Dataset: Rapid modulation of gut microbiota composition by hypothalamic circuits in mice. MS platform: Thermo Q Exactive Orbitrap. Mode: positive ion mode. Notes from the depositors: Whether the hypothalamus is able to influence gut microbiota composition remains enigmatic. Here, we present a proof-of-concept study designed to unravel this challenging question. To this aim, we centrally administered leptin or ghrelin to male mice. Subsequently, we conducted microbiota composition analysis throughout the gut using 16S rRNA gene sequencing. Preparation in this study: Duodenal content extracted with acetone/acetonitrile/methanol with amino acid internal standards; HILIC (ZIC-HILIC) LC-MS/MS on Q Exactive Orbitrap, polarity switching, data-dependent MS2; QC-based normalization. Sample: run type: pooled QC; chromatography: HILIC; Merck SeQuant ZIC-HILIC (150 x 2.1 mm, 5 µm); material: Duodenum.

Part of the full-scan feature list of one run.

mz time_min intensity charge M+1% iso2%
326.2321 6.10 3.6e4 - - -
109.0223 6.10 3.6e4 - - -
108.0574 6.10 3.1e4 - - -
302.3050 6.10 3.0e4 - - -
186.9809 6.10 2.9e4 - - -
386.2895 6.15 9.6e5 1 21 -
71.0856 6.15 2.6e5 - - -
410.2896 6.15 2.3e5 - - -
302.2321 6.15 2.3e5 - - -
458.3475 6.15 2.3e5 - - -
312.2163 6.15 1.5e5 - - -
654.3465 6.15 1.2e5 - - -
343.1972 6.15 1.1e5 - - -
205.0818 6.15 1.0e5 - - -
440.3370 6.15 1.0e5 1 23 -
300.2165 6.15 9.8e4 - - -
112.1120 6.15 8.4e4 - - -
550.3511 6.15 7.9e4 1 35 -
388.2680 6.15 6.0e4 - - -
780.5523 6.15 5.0e4 - - -
95.0635 6.15 4.5e4 - - -
143.1178 6.15 3.5e4 - - -
384.2738 6.21 6.6e5 1 29 -
233.1282 6.21 3.4e5 1 11 -
450.2845 6.21 1.5e5 1 28 -
145.1334 6.21 1.2e5 - - -
574.3133 6.21 7.9e4 - - -
370.2580 6.21 7.1e4 - - -
848.5785 6.21 5.9e4 - - -
538.2805 6.21 4.0e4 - - -
144.1018 6.21 3.6e4 - - -
535.3227 6.26 7.1e5 - - -
328.3205 6.26 6.9e5 1 24 -
82.0481 6.26 6.4e5 - - -
761.3021 6.26 3.6e5 1 42 -
83.0806 6.26 3.0e5 - - -
824.5794 6.26 2.7e5 1 54 16
250.1434 6.26 2.1e5 - - -
478.3159 6.26 1.9e5 - - -
246.1082 6.26 9.9e4 - - -
444.3311 6.26 9.5e4 - - -
382.2584 6.26 8.9e4 - - -
227.1389 6.26 3.3e4 - - -
414.2342 6.26 3.3e4 - - -
158.1539 6.31 6.4e5 1 9 -
81.0464 6.31 1.7e5 - - -
248.1312 6.31 9.2e4 - - -
796.5473 6.31 7.5e4 - - -
358.2583 6.37 1.0e6 - - -
114.0662 6.37 9.6e5 - - -
84.0574 6.37 9.4e5 - - -
454.3161 6.37 8.7e5 - - -
166.0723 6.37 6.7e5 - - -
274.2009 6.37 6.2e5 - - -
230.1748 6.37 5.1e5 - - -
142.1226 6.37 3.8e5 - - -
286.2009 6.37 3.3e5 - - -
200.1644 6.37 2.5e5 1 12 -
83.0405 6.37 2.4e5 - - -
363.1329 6.37 2.3e5 - - -
476.3019 6.37 1.6e5 - - -
350.2068 6.37 1.4e5 - - -
188.1280 6.37 1.2e5 - - -
172.1330 6.37 1.2e5 - - -
213.1232 6.37 8.2e4 - - -
696.4156 6.37 6.9e4 - - -
61.0286 6.37 6.3e4 - - -
208.1542 6.37 5.3e4 - - -
125.1073 6.37 4.2e4 - - -
83.0458 6.37 4.0e4 - - -
517.2232 6.37 3.5e4 - - -
428.3004 6.42 1.3e6 - - -
282.2788 6.42 4.7e5 - - -
218.1134 6.42 4.6e5 - - -
298.2737 6.42 3.8e5 - - -
774.5420 6.42 3.5e5 1 50 -
800.5796 6.42 2.3e5 1 58 -
201.0868 6.42 1.6e5 - - -
804.5890 6.42 1.4e5 - - -
83.0542 6.42 1.0e5 - - -
216.1018 6.42 9.1e4 - - -
412.2690 6.42 8.4e4 - - -
356.2428 6.42 8.4e4 - - -
798.5635 6.42 7.8e4 - - -
547.3405 6.42 7.2e4 - - -
217.1335 6.42 7.0e4 - - -
471.3542 6.42 6.7e4 - - -
786.5987 6.42 2.9e4 - - -
102.0913 6.48 9.4e5 - - -
224.0949 6.48 4.0e5 - - -
398.2898 6.48 3.4e5 - - -
780.5886 6.48 3.3e5 1 47 -
426.2844 6.48 3.3e5 - - -
184.0637 6.48 1.5e5 - - -
142.0863 6.48 1.0e5 - - -
180.1017 6.48 1.0e5 - - -
485.2865 6.48 9.0e4 - - -
81.0476 6.48 8.6e4 - - -
106.0526 6.48 8.2e4 - - -
330.2380 6.48 8.1e4 - - -
